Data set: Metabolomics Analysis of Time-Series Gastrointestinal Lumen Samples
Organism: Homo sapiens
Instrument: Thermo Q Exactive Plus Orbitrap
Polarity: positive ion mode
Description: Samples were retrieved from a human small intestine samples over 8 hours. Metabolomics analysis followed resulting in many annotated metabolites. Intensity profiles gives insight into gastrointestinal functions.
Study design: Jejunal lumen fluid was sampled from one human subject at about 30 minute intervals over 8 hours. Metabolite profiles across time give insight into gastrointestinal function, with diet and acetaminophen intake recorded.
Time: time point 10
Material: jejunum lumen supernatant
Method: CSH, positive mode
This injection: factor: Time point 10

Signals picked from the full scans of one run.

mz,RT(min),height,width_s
198.197,11.21,1.8e5,8
215.106,11.21,1.5e5,15
196.181,11.22,1.8e5,5
214.150,11.23,6.3e5,5
195.186,11.23,1.9e5,13
354.896,11.24,1.7e5,16
252.047,11.25,2.1e5,5
214.034,11.27,7.6e5,10
214.145,11.27,5.1e5,7
803.547,11.28,3.3e5,8
857.760,11.28,2.2e5,4
422.328,11.28,1.8e5,4
214.113,11.29,1.8e5,3
214.065,11.29,1.6e5,6
702.866,11.30,1.6e5,9
214.106,11.32,5.6e5,41
701.623,11.32,3.3e5,5
702.627,11.32,2.9e5,4
436.328,11.32,2.5e5,153
1025.834,11.32,2.1e5,4
744.854,11.32,2.0e5,20
717.597,11.33,1.4e5,4
140.998,11.34,1.4e5,6
214.147,11.35,7.8e5,9
284.911,11.35,1.5e5,5
196.160,11.37,1.5e5,3
1026.837,11.37,1.5e5,9
399.396,11.37,1.5e5,11
214.113,11.39,2.1e5,3
258.151,11.39,1.7e5,10
281.268,11.39,1.6e5,14
760.826,11.39,1.4e5,9
498.903,11.40,3.6e5,80
135.102,11.42,5.5e5,72
214.037,11.43,4.7e5,5
214.068,11.43,2.4e5,3
138.128,11.43,1.9e5,7
155.155,11.43,1.5e5,3
214.116,11.43,1.4e5,7
362.928,11.44,1.1e6,210
556.862,11.44,2.6e5,91
422.883,11.44,2.4e5,26
624.850,11.44,1.4e5,8
214.032,11.46,7.8e5,10
608.879,11.46,5.5e5,185
1432.288,11.46,3.5e5,5
729.646,11.46,2.0e5,5
566.891,11.46,1.9e5,19
744.616,11.46,1.8e5,6
196.160,11.46,1.6e5,7
216.924,11.46,6.8e5,210
540.892,11.47,6.5e5,169
130.162,11.47,2.1e5,5
750.715,11.47,2.1e5,4
214.151,11.48,6.6e5,3
743.613,11.48,2.9e5,7
1117.917,11.48,1.5e5,7
722.684,11.48,5.4e5,4
214.036,11.51,6.2e5,3
158.020,11.51,1.4e5,4
159.027,11.51,1.3e5,11
140.998,11.53,1.4e5,10
158.965,11.54,4.6e5,195
424.898,11.54,1.8e5,8
294.940,11.55,4.3e5,209
598.850,11.55,3.2e5,161
676.867,11.56,2.7e5,99
173.079,11.56,2.0e5,13
490.871,11.56,1.6e5,16
466.887,11.56,1.5e5,2
354.896,11.57,1.8e5,15
304.262,11.57,1.7e5,11
211.194,11.57,2.9e5,47
214.113,11.57,2.3e5,10
744.855,11.57,2.1e5,8
214.065,11.57,1.9e5,7
225.210,11.58,4.6e5,46
237.077,11.59,1.9e5,17
142.004,11.60,4.4e5,31
429.242,11.61,1.0e6,44
336.252,11.61,3.6e5,22
803.547,11.61,3.1e5,14
258.151,11.61,2.0e5,15
352.247,11.61,1.6e5,3
320.257,11.62,6.3e5,40
692.837,11.62,2.5e5,19
702.866,11.62,1.8e5,9
180.103,11.62,1.4e5,2
734.826,11.62,1.4e5,2
412.855,11.62,1.5e5,3
214.145,11.66,7.0e5,8
213.228,11.66,1.9e5,5
214.958,11.66,1.8e5,4
131.163,11.68,1.1e6,2
352.899,11.68,4.7e5,209
144.175,11.69,2.5e5,59
227.207,11.69,1.9e5,13
214.110,11.70,3.9e5,27
478.845,11.70,1.8e5,9
214.064,11.71,1.5e5,4
